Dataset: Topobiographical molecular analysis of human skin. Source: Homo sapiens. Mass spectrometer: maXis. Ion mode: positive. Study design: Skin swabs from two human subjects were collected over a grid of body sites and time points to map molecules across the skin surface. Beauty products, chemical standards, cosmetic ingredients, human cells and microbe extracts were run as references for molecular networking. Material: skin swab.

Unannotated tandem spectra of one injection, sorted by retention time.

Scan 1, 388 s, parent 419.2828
```
403.312;39.1%
401.216;34.4%
401.168;34.4%
399.324;31.3%
398.238;42.2%
382.258;35.9%
355.219;32.8%
339.160;31.3%
291.243;32.8%
283.191;29.7%
280.211;29.7%
252.058;31.3%
241.070;34.4%
219.207;31.3%
213.078;32.8%
195.125;42.2%
195.067;29.7%
185.096;31.3%
183.132;34.4%
182.087;68.7%
173.137;35.9%
167.016;37.5%
163.074;100.0%
155.146;31.3%
136.078;64.1%
132.066;32.8%
117.070;32.8%
105.069;32.8%
```

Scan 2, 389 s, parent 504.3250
```
486.353;13.0%
485.354;16.1%
425.362;10.4%
424.365;36.4%
409.346;9.8%
408.336;30.7%
407.337;100.0%
359.209;10.1%
313.222;10.1%
265.168;12.3%
257.250;13.3%
239.149;10.4%
229.193;11.7%
223.172;10.4%
217.161;10.8%
205.197;9.5%
201.160;13.3%
161.131;10.8%
156.093;8.5%
155.089;10.1%
143.107;15.2%
139.115;8.9%
123.081;13.6%
121.102;11.1%
111.082;10.1%
109.102;8.9%
107.092;8.5%
91.054;11.4%
```

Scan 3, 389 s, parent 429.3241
```
427.280;56.8%
427.262;39.8%
426.265;33.0%
421.754;28.4%
381.202;29.6%
375.271;26.1%
371.095;26.1%
369.305;38.6%
347.230;25.0%
345.173;27.3%
326.322;30.7%
324.324;35.2%
312.202;27.3%
311.235;43.2%
299.199;28.4%
297.183;100.0%
267.151;25.0%
264.208;26.1%
255.136;30.7%
229.121;25.0%
207.135;25.0%
198.189;28.4%
189.164;39.8%
179.108;27.3%
170.996;29.6%
152.972;23.9%
133.096;25.0%
123.081;23.9%
```

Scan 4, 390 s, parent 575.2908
```
575.284;100.0%
537.346;0.9%
496.416;3.8%
496.328;1.2%
495.325;2.6%
494.309;2.5%
472.336;1.1%
471.327;3.1%
456.341;1.5%
455.336;5.8%
427.309;1.2%
411.305;1.0%
383.274;0.9%
363.245;1.8%
319.223;1.3%
283.111;0.9%
275.194;1.5%
265.103;1.6%
243.123;1.2%
241.108;1.1%
240.091;1.0%
239.088;2.5%
237.072;1.6%
221.073;1.0%
195.060;1.4%
165.969;1.0%
151.035;0.8%
142.939;4.6%
```

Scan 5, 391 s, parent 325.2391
```
323.253;50.0%
308.221;31.6%
305.246;51.3%
304.127;30.3%
301.169;34.2%
287.234;52.6%
287.142;27.6%
286.276;40.8%
285.288;86.9%
281.108;29.0%
280.104;30.3%
269.231;34.2%
264.176;27.6%
248.244;29.0%
237.053;29.0%
235.055;31.6%
232.204;27.6%
219.171;29.0%
217.034;100.0%
201.021;34.2%
199.029;31.6%
167.134;32.9%
167.108;25.0%
161.133;26.3%
148.013;30.3%
132.995;30.3%
114.963;25.0%
113.983;35.5%
```

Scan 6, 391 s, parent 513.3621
```
511.338;100.0%
505.863;15.4%
498.307;15.4%
495.389;38.3%
469.317;27.8%
455.302;19.1%
414.752;16.0%
398.277;16.0%
397.273;56.2%
395.253;19.8%
358.237;22.2%
303.184;17.3%
276.036;14.8%
275.159;21.6%
275.109;14.8%
267.165;14.8%
213.162;14.8%
207.138;16.7%
204.190;14.8%
191.085;15.4%
177.090;26.5%
167.147;14.2%
153.098;15.4%
133.085;14.2%
131.088;25.9%
113.108;14.2%
99.048;14.2%
96.094;16.0%
```

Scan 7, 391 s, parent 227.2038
```
210.193;7.9%
209.191;35.6%
192.182;23.9%
191.180;100.0%
167.176;5.7%
167.146;8.6%
163.148;6.8%
157.119;6.4%
153.127;21.6%
149.132;22.7%
139.112;26.2%
136.123;5.0%
135.117;44.7%
129.093;7.5%
127.109;5.4%
125.133;14.0%
125.096;26.2%
121.101;42.0%
115.077;5.1%
113.097;8.9%
111.117;14.7%
111.079;17.5%
109.101;17.3%
108.089;5.1%
107.086;19.7%
97.100;10.5%
97.065;16.1%
95.086;18.6%
```

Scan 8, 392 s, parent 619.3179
```
619.310;100.0%
617.387;1.1%
541.455;1.1%
539.343;1.0%
515.361;2.3%
501.370;1.4%
500.362;4.4%
499.362;14.4%
495.318;1.8%
455.345;1.4%
427.300;1.1%
373.263;1.1%
321.240;1.5%
320.222;1.9%
319.223;4.1%
309.125;2.9%
287.145;1.5%
283.111;1.4%
275.202;1.1%
265.100;3.0%
243.121;1.7%
239.085;2.8%
237.068;1.5%
221.082;1.2%
207.162;1.1%
195.059;1.7%
151.036;1.4%
142.938;2.7%
```

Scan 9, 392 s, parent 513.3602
```
513.354;100.0%
511.396;7.8%
511.342;20.0%
507.369;3.3%
499.360;3.4%
496.392;3.5%
495.390;8.4%
495.310;4.5%
491.307;3.3%
481.331;3.4%
455.316;9.6%
439.287;4.7%
417.234;3.5%
398.277;5.7%
397.272;13.9%
371.252;3.8%
327.199;3.8%
301.176;4.5%
257.245;4.5%
245.148;3.7%
242.152;3.7%
235.088;3.4%
232.120;3.8%
177.115;3.4%
120.047;4.5%
115.055;3.3%
109.101;5.7%
109.064;3.7%
```

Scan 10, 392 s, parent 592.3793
```
590.387;4.3%
550.387;5.9%
517.368;17.8%
514.420;9.4%
513.421;38.2%
512.485;4.0%
512.414;100.0%
496.391;17.7%
495.386;45.4%
424.269;3.9%
394.198;4.2%
367.260;4.2%
364.329;4.0%
353.194;5.6%
327.206;3.7%
316.871;4.0%
313.141;4.2%
301.269;7.9%
293.143;3.6%
275.124;3.9%
268.016;4.3%
263.114;3.6%
257.247;5.1%
171.100;3.7%
149.058;9.6%
137.094;3.6%
105.071;4.0%
105.034;3.7%
```

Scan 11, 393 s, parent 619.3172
```
619.310;100.0%
617.372;1.6%
572.465;1.2%
541.455;1.2%
540.440;1.4%
516.362;1.3%
515.358;1.8%
500.366;2.3%
499.361;12.1%
455.339;1.5%
383.268;1.2%
371.224;1.4%
364.254;1.3%
321.239;1.3%
320.229;3.7%
319.226;4.4%
301.275;1.8%
287.147;1.9%
265.099;2.7%
243.122;2.2%
239.087;4.7%
237.070;1.5%
195.062;3.3%
193.046;2.2%
151.036;1.2%
142.938;2.5%
133.087;1.7%
107.006;1.6%
```

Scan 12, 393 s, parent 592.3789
```
590.359;6.3%
589.383;4.6%
517.372;17.0%
516.412;4.0%
514.416;8.8%
513.417;49.6%
512.414;100.0%
496.388;10.0%
496.122;4.9%
495.390;49.6%
327.202;4.7%
310.091;4.0%
301.274;9.1%
267.167;4.4%
257.255;4.4%
255.063;3.9%
243.140;3.9%
237.095;4.6%
170.191;4.0%
156.076;3.9%
153.001;3.9%
151.114;4.0%
149.097;5.3%
146.099;3.9%
143.108;5.3%
135.044;4.4%
133.089;3.9%
109.024;6.0%
```

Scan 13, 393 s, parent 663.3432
```
663.335;100.0%
660.495;4.9%
596.001;2.3%
564.405;4.4%
563.396;2.6%
561.424;2.6%
561.381;3.0%
559.374;4.0%
545.394;3.1%
544.396;14.6%
543.383;21.5%
499.361;3.2%
482.380;4.4%
459.800;2.3%
383.278;6.3%
365.136;5.2%
331.163;3.4%
319.220;5.9%
309.122;2.7%
283.201;2.4%
281.090;2.6%
239.085;3.2%
221.077;4.8%
195.061;5.7%
151.038;3.1%
143.104;2.4%
142.941;3.0%
124.078;2.3%
```

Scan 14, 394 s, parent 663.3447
```
663.335;100.0%
564.403;1.4%
563.404;2.0%
562.405;2.8%
561.401;2.8%
559.375;1.9%
545.394;1.8%
544.391;7.8%
543.386;18.2%
530.838;1.3%
500.367;1.3%
499.359;3.0%
375.205;1.5%
363.246;1.5%
339.259;1.4%
319.221;3.2%
309.127;3.4%
288.154;1.2%
287.150;1.9%
265.106;2.0%
263.120;1.2%
249.037;1.2%
239.086;3.8%
215.131;1.2%
195.060;1.5%
177.117;1.7%
142.940;1.7%
141.114;1.5%
```

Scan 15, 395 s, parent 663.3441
```
663.335;100.0%
661.521;2.0%
585.451;1.8%
584.443;2.9%
583.443;8.7%
563.406;2.1%
562.403;3.8%
561.396;2.6%
559.378;1.8%
545.395;1.9%
544.390;5.5%
543.383;13.9%
499.367;2.0%
451.302;2.1%
415.251;2.9%
382.223;1.8%
363.241;2.2%
265.171;3.4%
265.101;2.2%
255.225;2.4%
243.128;2.0%
239.084;3.2%
237.066;2.1%
175.100;2.5%
165.089;1.8%
142.939;3.0%
133.085;3.0%
117.094;1.8%
```

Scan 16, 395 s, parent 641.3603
```
641.360;6.9%
639.441;4.8%
628.466;13.4%
627.465;43.6%
563.400;11.5%
562.399;33.6%
561.395;100.0%
561.323;4.4%
558.435;5.5%
539.416;4.6%
477.284;4.4%
459.291;10.5%
451.351;4.8%
345.306;4.2%
296.225;4.2%
283.171;4.4%
275.116;5.0%
265.160;12.2%
259.252;4.4%
257.247;14.3%
221.138;10.7%
218.028;4.6%
213.223;4.2%
178.119;4.2%
177.111;8.6%
133.086;7.8%
125.092;4.4%
92.059;4.6%
```

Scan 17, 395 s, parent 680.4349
```
672.282;4.5%
605.424;16.7%
602.476;8.2%
601.467;32.0%
600.469;100.0%
584.463;12.5%
583.444;21.0%
366.149;4.1%
365.137;5.9%
350.390;6.1%
339.336;4.5%
321.186;4.1%
307.088;4.9%
305.154;4.1%
283.262;4.3%
265.155;5.1%
261.138;4.1%
243.168;4.1%
241.141;3.9%
235.152;4.7%
207.113;4.1%
193.098;4.7%
184.134;4.3%
184.072;4.5%
147.115;5.9%
141.112;3.9%
135.111;4.9%
133.082;6.5%
```

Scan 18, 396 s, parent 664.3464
```
664.339;100.0%
585.451;16.1%
584.496;16.7%
584.438;18.4%
583.443;72.5%
560.378;13.2%
544.387;38.5%
543.385;75.3%
529.332;16.7%
413.393;13.2%
351.261;13.8%
349.231;18.4%
334.206;14.4%
319.221;17.8%
285.124;13.2%
257.252;15.0%
239.087;19.0%
234.059;15.5%
225.145;13.2%
213.229;13.2%
209.066;13.2%
195.059;19.5%
189.006;13.8%
161.053;14.4%
155.067;12.6%
142.937;19.5%
134.087;20.7%
131.049;13.2%
```

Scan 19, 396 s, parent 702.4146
```
702.413;2.2%
685.510;4.6%
649.437;2.0%
607.429;9.2%
606.427;45.2%
605.425;100.0%
601.478;6.8%
587.414;4.7%
331.171;2.1%
142.941;2.2%
```

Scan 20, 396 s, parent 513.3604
```
513.355;100.0%
511.341;12.8%
506.950;2.3%
506.359;3.4%
496.397;6.1%
495.386;24.3%
455.314;6.1%
453.303;4.1%
441.263;2.3%
406.261;2.3%
398.274;5.8%
397.269;7.4%
395.265;5.4%
371.251;4.8%
328.205;3.1%
327.202;7.5%
302.278;2.3%
301.275;5.7%
257.246;7.9%
221.141;2.2%
205.192;2.3%
189.167;2.3%
178.114;3.7%
177.111;3.3%
151.077;2.2%
133.088;3.4%
111.045;2.2%
99.044;2.3%
```

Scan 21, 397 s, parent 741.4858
```
739.423;4.4%
738.502;4.4%
715.531;3.8%
649.650;3.7%
649.450;62.3%
647.515;6.6%
646.498;16.5%
645.497;29.2%
644.493;100.0%
644.366;3.5%
629.349;3.5%
627.012;3.4%
605.438;3.2%
605.039;3.7%
583.396;3.2%
577.337;3.4%
483.358;3.2%
457.218;3.4%
289.176;3.2%
260.204;3.7%
240.003;3.8%
227.125;3.4%
209.141;3.2%
207.030;3.4%
196.140;4.1%
161.060;3.7%
133.084;5.5%
102.068;4.9%
```

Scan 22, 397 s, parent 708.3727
```
708.370;100.0%
705.471;10.3%
628.465;11.9%
627.469;26.6%
608.432;11.9%
607.431;20.6%
606.419;10.3%
603.413;12.3%
589.430;11.1%
588.419;29.4%
587.413;65.1%
569.282;9.1%
519.263;9.5%
471.354;11.1%
391.275;9.1%
316.164;9.5%
265.168;9.9%
257.245;19.4%
239.084;34.9%
236.154;9.1%
221.081;10.7%
219.136;9.5%
160.949;10.7%
155.141;9.1%
155.124;9.5%
147.118;13.9%
131.004;9.5%
121.102;9.1%
```

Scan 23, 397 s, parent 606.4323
```
606.424;95.6%
604.446;13.7%
604.370;100.0%
604.290;12.0%
603.418;13.7%
585.309;12.0%
555.426;13.7%
449.297;13.1%
422.191;12.6%
389.283;13.7%
339.188;12.0%
337.216;15.8%
336.270;12.0%
328.200;12.0%
311.204;11.5%
293.198;11.5%
272.245;12.0%
269.209;14.2%
255.149;12.0%
233.154;11.5%
177.115;11.5%
173.135;11.5%
165.987;12.6%
163.110;11.5%
136.046;12.0%
129.997;13.7%
123.042;19.1%
101.060;12.6%
```

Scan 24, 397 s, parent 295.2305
```
279.229;18.4%
278.218;24.6%
277.216;100.0%
259.206;25.5%
257.247;14.5%
249.219;21.5%
241.198;9.1%
233.226;36.8%
195.172;15.3%
195.140;9.6%
189.129;10.5%
183.173;10.8%
175.116;12.5%
167.141;10.2%
167.109;10.2%
165.163;24.1%
163.148;9.9%
163.110;9.1%
151.076;44.5%
137.099;12.7%
135.119;11.0%
125.060;64.6%
123.079;9.9%
121.101;9.4%
113.060;22.9%
109.102;26.9%
97.065;24.1%
95.088;16.1%
```

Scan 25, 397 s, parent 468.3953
```
461.839;4.8%
453.364;8.5%
452.367;25.1%
451.364;100.0%
419.255;3.1%
417.291;3.6%
407.336;5.2%
337.164;3.1%
313.218;3.1%
302.279;3.3%
301.269;6.4%
283.176;17.6%
268.221;3.1%
265.171;4.3%
258.251;3.6%
257.245;12.6%
243.162;3.2%
243.137;3.2%
239.146;3.1%
221.137;8.5%
217.116;4.1%
213.221;6.7%
188.108;3.2%
177.112;7.6%
161.097;3.3%
133.085;24.4%
119.088;3.5%
105.069;3.7%
```

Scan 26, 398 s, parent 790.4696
```
787.494;2.5%
775.573;2.3%
773.566;2.5%
696.481;2.1%
695.480;11.5%
694.481;33.5%
693.474;100.0%
690.533;3.5%
689.531;6.9%
688.515;2.5%
675.464;2.3%
603.558;2.2%
493.327;2.0%
251.166;2.3%
231.058;2.4%
225.071;2.0%
221.136;2.3%
178.014;2.0%
149.097;2.0%
```

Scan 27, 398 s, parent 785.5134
```
783.347;8.9%
782.934;7.5%
694.483;11.4%
693.477;100.0%
691.527;7.9%
690.529;14.3%
689.526;56.8%
688.519;88.9%
455.250;7.1%
454.275;7.1%
434.241;7.5%
342.269;10.7%
341.173;7.9%
303.115;10.7%
301.166;7.5%
293.140;8.6%
292.099;7.1%
281.174;13.2%
280.158;9.3%
273.069;9.6%
259.169;8.2%
255.238;7.9%
217.996;7.9%
208.135;7.9%
204.026;8.9%
161.101;7.5%
133.086;8.9%
99.080;7.9%
```

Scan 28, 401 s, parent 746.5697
```
746.562;100.0%
743.442;13.7%
730.539;8.5%
729.522;17.1%
652.465;8.0%
612.716;5.7%
610.804;5.7%
505.312;6.0%
498.752;9.1%
483.373;10.5%
440.057;5.7%
429.251;8.5%
361.723;5.7%
356.084;6.0%
352.283;5.7%
341.177;5.7%
315.277;5.7%
309.182;6.3%
307.074;7.1%
264.054;6.3%
260.111;6.0%
255.133;6.3%
207.010;6.0%
149.099;5.7%
133.086;19.1%
127.146;6.6%
109.846;6.0%
109.058;6.0%
```

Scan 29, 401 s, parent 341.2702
```
341.266;100.0%
339.228;5.4%
339.119;7.2%
323.290;7.2%
311.185;7.2%
310.270;7.9%
309.252;9.0%
307.267;5.8%
305.241;7.9%
301.142;5.0%
283.261;7.2%
233.148;6.8%
163.074;30.2%
151.114;8.6%
146.973;8.3%
142.126;9.4%
137.131;6.8%
124.078;8.3%
123.118;7.2%
106.035;7.6%
105.032;7.9%
```

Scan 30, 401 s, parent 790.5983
```
790.590;100.0%
780.466;11.3%
774.562;19.7%
773.568;28.4%
696.372;8.4%
591.355;11.3%
564.350;8.8%
487.289;9.2%
377.195;11.7%
373.190;10.0%
363.222;7.9%
361.156;7.9%
339.017;10.9%
315.277;9.6%
301.094;8.4%
293.201;9.6%
281.237;10.5%
281.140;7.9%
273.013;8.4%
253.161;7.9%
223.041;8.8%
191.141;8.4%
187.144;8.4%
187.106;8.4%
185.072;9.2%
184.124;7.9%
169.163;9.2%
165.092;8.8%
```

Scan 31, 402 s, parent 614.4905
```
614.484;100.0%
610.377;4.8%
599.457;5.3%
598.466;8.8%
598.032;5.5%
597.460;58.5%
534.335;4.8%
480.727;4.6%
472.251;5.0%
453.247;6.8%
425.224;5.3%
416.257;7.0%
415.255;16.0%
325.200;11.0%
319.232;4.6%
315.104;5.0%
283.281;4.8%
283.208;5.0%
272.268;5.5%
271.257;8.1%
250.266;5.0%
227.236;5.7%
221.137;7.7%
205.140;7.5%
177.111;6.1%
138.101;4.8%
135.118;5.0%
133.087;8.3%
```

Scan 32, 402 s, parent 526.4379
```
526.433;100.0%
510.408;28.7%
509.403;91.6%
491.369;18.0%
489.337;21.0%
388.254;18.6%
387.253;28.7%
377.230;18.6%
370.241;22.2%
329.204;25.1%
328.206;24.0%
327.200;56.9%
297.181;20.4%
259.198;19.8%
249.179;24.5%
243.159;23.4%
227.159;22.8%
187.147;37.1%
177.119;19.2%
167.109;28.7%
149.133;34.1%
143.107;35.9%
133.084;23.4%
127.112;20.4%
127.075;22.2%
109.098;27.0%
109.064;27.5%
107.084;21.6%
```

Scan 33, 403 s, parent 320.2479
```
318.212;4.0%
318.171;4.0%
305.254;8.2%
304.276;4.6%
303.223;9.8%
287.233;4.0%
279.174;5.0%
259.135;4.2%
229.141;7.0%
219.159;13.2%
216.183;4.0%
205.160;5.2%
202.150;10.4%
201.150;51.9%
191.092;7.6%
173.088;4.0%
159.133;4.0%
154.056;4.6%
151.055;5.4%
147.125;4.8%
146.089;14.2%
145.133;6.2%
145.086;100.0%
117.025;3.8%
109.100;5.2%
105.071;4.6%
95.088;5.8%
89.022;4.0%
```

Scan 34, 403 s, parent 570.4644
```
570.457;100.0%
568.425;15.2%
555.439;7.2%
554.434;27.5%
553.429;48.4%
537.334;7.2%
531.370;5.8%
435.763;6.0%
409.936;6.3%
372.233;8.9%
371.224;32.3%
333.240;6.3%
315.289;10.8%
267.147;5.5%
221.139;20.0%
210.116;6.0%
197.055;5.5%
183.116;6.0%
177.116;5.8%
173.116;5.8%
167.101;5.5%
143.111;6.0%
134.110;5.5%
129.090;5.5%
123.118;5.8%
111.083;6.3%
109.101;5.3%
92.059;5.5%
```

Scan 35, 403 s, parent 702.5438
```
702.538;100.0%
699.381;13.2%
686.530;9.4%
686.492;8.0%
685.513;22.3%
512.354;7.3%
503.306;15.0%
479.337;10.1%
469.292;7.3%
457.229;7.7%
413.373;12.2%
395.218;8.4%
369.241;7.7%
341.217;9.1%
311.146;8.0%
309.252;7.3%
290.132;8.0%
283.265;7.3%
269.075;8.0%
239.163;8.4%
230.116;7.7%
217.143;7.7%
178.114;7.3%
177.113;11.2%
133.085;10.1%
131.086;7.3%
125.107;7.7%
93.069;9.4%
```

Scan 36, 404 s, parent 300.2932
```
285.272;42.5%
284.265;47.2%
283.263;100.0%
282.275;31.0%
275.259;33.3%
263.240;74.7%
257.246;79.3%
245.223;37.9%
243.238;34.5%
239.237;52.9%
223.172;28.7%
221.227;39.1%
183.183;28.7%
161.136;52.9%
151.110;36.8%
145.087;47.2%
137.132;34.5%
135.118;29.9%
133.100;39.1%
125.134;40.2%
123.117;59.8%
122.165;28.7%
121.099;48.3%
111.116;47.2%
109.102;70.1%
101.061;27.6%
96.091;37.9%
95.085;60.9%
```

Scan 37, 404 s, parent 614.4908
```
614.483;100.0%
612.439;5.6%
612.394;5.6%
599.453;7.0%
598.460;21.6%
597.456;44.9%
509.386;4.8%
418.197;4.6%
416.266;7.6%
415.249;12.4%
398.247;5.6%
316.291;7.8%
291.159;4.4%
283.207;5.4%
276.205;4.6%
239.145;4.6%
221.137;8.8%
208.144;5.0%
187.146;4.4%
183.207;8.4%
177.108;8.8%
163.060;4.8%
155.099;4.4%
155.076;5.8%
143.104;8.4%
141.118;4.8%
119.085;5.8%
89.054;8.6%
```

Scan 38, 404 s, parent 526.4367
```
526.433;89.6%
511.408;16.1%
510.409;45.1%
509.405;100.0%
489.358;11.8%
471.332;9.6%
471.300;13.7%
465.362;9.2%
413.271;20.7%
397.269;15.2%
387.250;13.0%
355.222;9.6%
340.181;11.1%
327.200;44.8%
315.286;12.8%
313.213;20.0%
301.175;9.6%
265.166;10.6%
263.198;9.2%
255.231;13.5%
239.152;9.2%
225.113;9.4%
211.169;10.4%
177.114;19.3%
151.111;13.0%
143.107;15.2%
133.085;10.1%
125.096;12.5%
```

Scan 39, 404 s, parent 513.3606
```
513.355;100.0%
511.335;9.2%
511.131;2.3%
496.355;2.7%
456.302;4.0%
455.312;9.1%
453.295;3.5%
441.384;2.3%
440.352;2.4%
439.282;2.4%
412.281;4.7%
399.283;4.2%
397.270;14.0%
396.780;2.3%
395.253;2.5%
371.262;2.4%
348.752;2.3%
348.245;2.1%
345.230;2.2%
203.186;2.0%
193.153;2.0%
177.163;2.0%
175.150;2.3%
139.075;3.1%
123.048;2.1%
119.084;2.3%
109.100;2.0%
99.042;2.2%
```

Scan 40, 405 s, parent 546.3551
```
546.347;49.3%
544.323;9.7%
543.331;5.8%
487.305;10.4%
430.259;6.0%
396.673;5.8%
388.257;5.5%
387.247;26.6%
371.217;8.6%
370.241;9.7%
355.220;6.8%
343.223;8.8%
331.213;9.9%
330.211;33.6%
329.208;100.0%
304.196;10.8%
303.200;11.3%
302.181;5.5%
300.206;5.3%
286.188;8.2%
259.130;13.3%
244.178;6.8%
243.172;21.7%
234.161;5.1%
203.101;4.9%
149.131;4.9%
149.054;6.0%
133.102;6.4%
```

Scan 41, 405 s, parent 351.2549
```
349.267;42.5%
348.744;37.0%
348.368;28.8%
347.734;34.2%
331.258;30.1%
330.227;32.9%
258.197;32.9%
255.206;28.8%
251.201;35.6%
245.196;28.8%
239.179;30.1%
230.134;32.9%
223.053;31.5%
220.206;30.1%
213.194;27.4%
207.213;27.4%
193.112;43.9%
183.207;28.8%
165.089;28.8%
164.151;27.4%
163.105;27.4%
151.095;100.0%
135.119;30.1%
133.086;48.0%
132.103;34.2%
125.098;32.9%
121.099;27.4%
112.122;37.0%
```

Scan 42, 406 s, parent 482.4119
```
480.251;6.5%
467.384;14.1%
466.383;41.7%
465.378;100.0%
435.207;8.3%
387.199;6.0%
357.252;8.3%
348.257;6.8%
334.228;6.0%
316.192;6.5%
284.176;13.8%
283.176;74.5%
271.265;7.0%
240.823;6.0%
239.151;7.8%
221.138;9.9%
205.779;5.7%
199.072;5.7%
183.105;5.7%
177.114;12.8%
163.146;5.7%
151.114;7.0%
151.096;5.7%
150.064;6.8%
133.084;24.0%
122.114;5.7%
119.090;5.7%
99.115;6.5%
```

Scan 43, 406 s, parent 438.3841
```
436.309;14.6%
436.281;12.6%
423.355;10.2%
422.353;19.0%
421.351;90.7%
419.341;14.0%
364.300;6.3%
356.286;15.9%
315.288;7.7%
310.154;6.6%
271.266;9.9%
247.252;6.0%
241.194;6.3%
240.154;11.3%
239.148;100.0%
201.159;6.0%
195.173;6.6%
183.211;6.3%
177.114;14.6%
169.021;6.0%
151.096;8.8%
149.136;7.4%
147.122;6.0%
145.099;11.5%
133.087;22.3%
121.104;7.7%
105.072;7.4%
98.061;6.6%
```

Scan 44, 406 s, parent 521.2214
```
521.214;100.0%
519.369;3.7%
489.360;4.0%
356.182;3.3%
229.200;4.7%
227.169;4.2%
211.169;3.1%
209.149;4.9%
207.099;3.3%
202.133;3.0%
193.150;4.2%
188.105;2.7%
187.148;5.8%
182.122;2.9%
179.110;3.3%
175.147;4.9%
169.111;2.8%
163.114;3.6%
149.096;2.7%
143.106;5.7%
135.115;2.7%
135.083;3.1%
125.098;4.0%
121.101;3.1%
121.062;4.5%
109.099;7.3%
109.062;6.1%
105.033;5.1%
```

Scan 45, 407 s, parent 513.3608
```
513.354;100.0%
511.340;8.3%
510.330;1.5%
495.334;1.3%
458.322;1.3%
457.335;4.2%
456.322;2.0%
455.318;1.8%
439.355;1.6%
439.295;1.4%
413.199;1.2%
406.899;1.5%
401.296;1.4%
400.293;1.7%
399.286;4.8%
397.268;2.7%
381.284;1.5%
377.193;2.4%
371.258;1.8%
275.175;1.5%
227.191;1.2%
227.158;1.6%
178.093;1.5%
177.090;10.2%
143.106;2.4%
123.044;1.2%
122.112;1.2%
109.102;1.5%
```

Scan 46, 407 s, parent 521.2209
```
521.216;100.0%
519.368;6.6%
489.346;9.1%
487.342;5.0%
399.301;5.4%
321.171;5.0%
316.192;4.8%
315.181;5.1%
297.175;6.7%
229.196;6.9%
209.151;8.5%
203.178;5.8%
193.158;4.8%
191.177;5.4%
179.110;6.2%
177.165;5.6%
177.092;9.0%
151.115;5.3%
143.103;5.8%
139.113;6.6%
137.094;8.5%
133.098;8.7%
125.098;6.1%
123.118;4.8%
119.087;10.9%
111.083;4.8%
109.100;6.7%
107.083;6.4%
```

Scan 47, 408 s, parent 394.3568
```
378.331;15.5%
377.324;73.7%
375.283;8.2%
357.290;9.5%
339.266;7.9%
283.198;7.3%
265.176;7.3%
225.160;7.3%
201.134;7.6%
196.127;13.3%
195.122;100.0%
189.063;7.6%
185.047;7.9%
181.195;7.3%
177.112;17.4%
155.146;7.9%
151.075;7.9%
149.022;7.3%
141.028;7.0%
134.082;6.6%
133.089;26.0%
132.094;6.6%
128.109;7.0%
121.107;8.2%
121.071;8.9%
113.132;7.3%
109.062;6.6%
107.070;6.6%
```

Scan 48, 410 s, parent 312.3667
```
293.249;100.0%
290.681;84.4%
271.266;50.0%
251.201;53.1%
249.066;65.6%
247.152;68.8%
235.208;65.6%
228.136;75.0%
223.205;62.5%
217.193;43.7%
203.115;78.1%
199.145;50.0%
188.015;65.6%
155.151;65.6%
149.062;68.8%
137.131;62.5%
135.116;68.8%
135.039;78.1%
131.092;62.5%
119.086;81.2%
111.118;65.6%
107.084;75.0%
105.036;65.6%
```

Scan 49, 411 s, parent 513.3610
```
513.355;100.0%
511.340;14.0%
510.439;1.7%
495.338;3.5%
457.323;1.5%
456.316;2.1%
455.315;4.5%
453.307;1.6%
439.279;1.7%
437.297;1.9%
429.274;1.5%
413.266;1.8%
412.289;1.6%
411.288;3.5%
399.280;2.3%
398.284;4.0%
397.270;7.7%
395.257;3.6%
385.238;2.0%
373.271;2.4%
372.262;1.7%
368.272;1.8%
279.164;2.3%
233.163;1.3%
177.096;2.4%
149.133;1.3%
125.098;1.4%
99.043;1.3%
```

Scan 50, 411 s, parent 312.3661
```
312.363;100.0%
310.663;2.8%
297.252;3.2%
295.216;4.2%
295.132;5.2%
293.252;10.3%
265.260;4.0%
251.201;4.2%
237.224;5.0%
235.046;4.0%
227.239;4.8%
167.037;4.0%
149.057;4.2%
149.019;4.4%
144.991;4.0%
135.115;4.4%
123.116;4.8%
121.065;4.0%
114.129;3.8%
105.065;3.8%
93.070;5.2%
91.056;5.0%
```

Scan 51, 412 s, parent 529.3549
```
529.349;100.0%
527.432;5.2%
527.336;25.4%
526.433;16.2%
512.331;5.2%
510.406;13.8%
509.405;15.3%
471.298;6.4%
455.312;4.5%
453.295;6.0%
451.322;4.8%
439.284;4.6%
413.263;7.8%
398.275;5.7%
397.271;12.1%
387.248;9.7%
386.237;4.8%
377.236;6.0%
370.250;5.2%
369.242;6.1%
355.216;4.6%
342.244;4.4%
328.214;6.5%
327.202;17.5%
314.214;4.9%
313.211;15.4%
289.169;4.5%
131.083;4.3%
```
